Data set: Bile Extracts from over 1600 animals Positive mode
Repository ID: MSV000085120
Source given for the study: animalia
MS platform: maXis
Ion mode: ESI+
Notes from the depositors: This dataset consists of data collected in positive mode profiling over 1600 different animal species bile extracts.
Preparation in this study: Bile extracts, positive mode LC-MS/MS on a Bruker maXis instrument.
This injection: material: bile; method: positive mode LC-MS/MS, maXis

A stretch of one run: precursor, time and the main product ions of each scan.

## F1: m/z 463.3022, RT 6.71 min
{"mz": [95.0849,107.0881,119.0846,133.0993,135.1172,169.0998,184.0744,197.0799,199.1443,209.0828,211.0925,211.1497,212.0974,225.0501,239.1333,261.2202,417.2996,461.2852],
 "intensity": [7,7,8,8,7,7,11,19,8,8,100,7,13,8,6,6,7,7]}

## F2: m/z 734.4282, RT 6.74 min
{"mz": [148.0055,184.0746,211.0914,321.2303,435.3030,437.2678,528.1878,528.3088,529.3071,530.3102,546.3159,547.3309,548.3182,564.3270,590.4210,610.4261,716.4198,734.4196],
 "intensity": [44,24,6,5,9,4,4,100,26,7,25,10,4,6,4,4,7,21]}

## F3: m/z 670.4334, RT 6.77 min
{"mz": [126.0241,145.1022,159.1205,161.1340,184.0763,185.1303,213.1659,227.1773,241.1974,250.1107,253.1987,379.2973,380.2953,504.2387,504.3147,505.3124,506.2936,506.3293],
 "intensity": [13,13,18,9,15,12,15,10,16,13,11,37,11,17,100,34,10,10]}

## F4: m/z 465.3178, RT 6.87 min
{"mz": [95.0805,151.1157,169.0466,184.0698,186.0446,211.0570,211.0943,212.0948,213.0256,225.0358,279.2394,291.2303,309.1454,319.1521,383.2903,432.3033,463.2911,465.3195],
 "intensity": [6,7,6,6,6,10,100,11,8,8,7,9,6,6,8,6,21,94]}

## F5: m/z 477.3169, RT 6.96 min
{"mz": [119.0730,121.1021,180.1103,184.0739,195.0614,197.0218,197.0791,198.0827,201.1631,211.0928,240.0738,313.2178,319.2276,381.3211,458.3124,475.2899,475.3243,477.3179],
 "intensity": [3,4,4,3,5,3,100,13,3,6,3,3,3,3,3,4,5,9]}

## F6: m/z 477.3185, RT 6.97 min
{"mz": [125.0946,135.1124,143.0888,163.1145,173.1324,175.1498,181.1606,195.0642,197.0782,198.0751,225.1134,227.1643,241.1972,303.2203,333.2383,335.2229,381.3106,477.3186],
 "intensity": [4,3,4,4,4,3,4,5,100,9,4,4,3,3,5,6,5,19]}

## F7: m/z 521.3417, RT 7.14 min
{"mz": [126.0206,159.1214,171.1232,184.0721,195.1030,211.0917,215.1059,239.0839,241.0968,253.1906,267.1259,318.2163,319.2291,333.2405,334.2329,489.3182,519.3301,521.3387],
 "intensity": [7,10,9,20,7,19,6,16,11,9,10,8,13,60,14,7,16,100]}

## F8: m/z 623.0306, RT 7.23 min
{"mz": [289.9483,290.9258,331.9564,351.9637,353.9585,393.9697,411.3239,413.9788,415.9678,416.9604,455.9814,475.9929,477.9965,540.0049,541.0087,558.0182,621.4167,623.0325],
 "intensity": [7,6,14,14,12,21,8,14,16,7,19,27,36,100,13,29,6,94]}

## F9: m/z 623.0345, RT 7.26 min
{"mz": [269.9384,289.9423,291.9437,331.9481,351.9599,393.9719,411.3181,413.9756,415.9735,455.9827,457.9821,475.9959,477.9892,540.0062,541.0112,558.0152,559.0179,623.0324],
 "intensity": [8,10,9,18,12,26,7,19,20,14,10,27,44,100,20,36,8,99]}

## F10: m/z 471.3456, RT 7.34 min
{"mz": [107.0862,123.1100,125.0835,125.0971,135.1192,143.1010,153.1233,171.1000,179.1384,186.0771,189.0846,189.1079,213.1673,217.1441,217.1963,218.1415,392.1934,471.3424],
 "intensity": [8,5,7,6,8,4,6,5,7,4,7,13,4,5,8,6,5,100]}

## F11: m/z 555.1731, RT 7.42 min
{"mz": [301.2108,404.1649,405.1664,406.1644,555.1740],
 "intensity": [3,100,28,8,56]}

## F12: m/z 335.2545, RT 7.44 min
{"mz": [95.0884,99.0801,109.0980,133.1039,146.1022,152.0589,219.2029,241.2061,294.1914,295.1968,313.2166,331.2115,332.2231,333.2483,335.2574],
 "intensity": [4,4,7,4,4,4,5,4,4,4,5,24,5,11,100]}
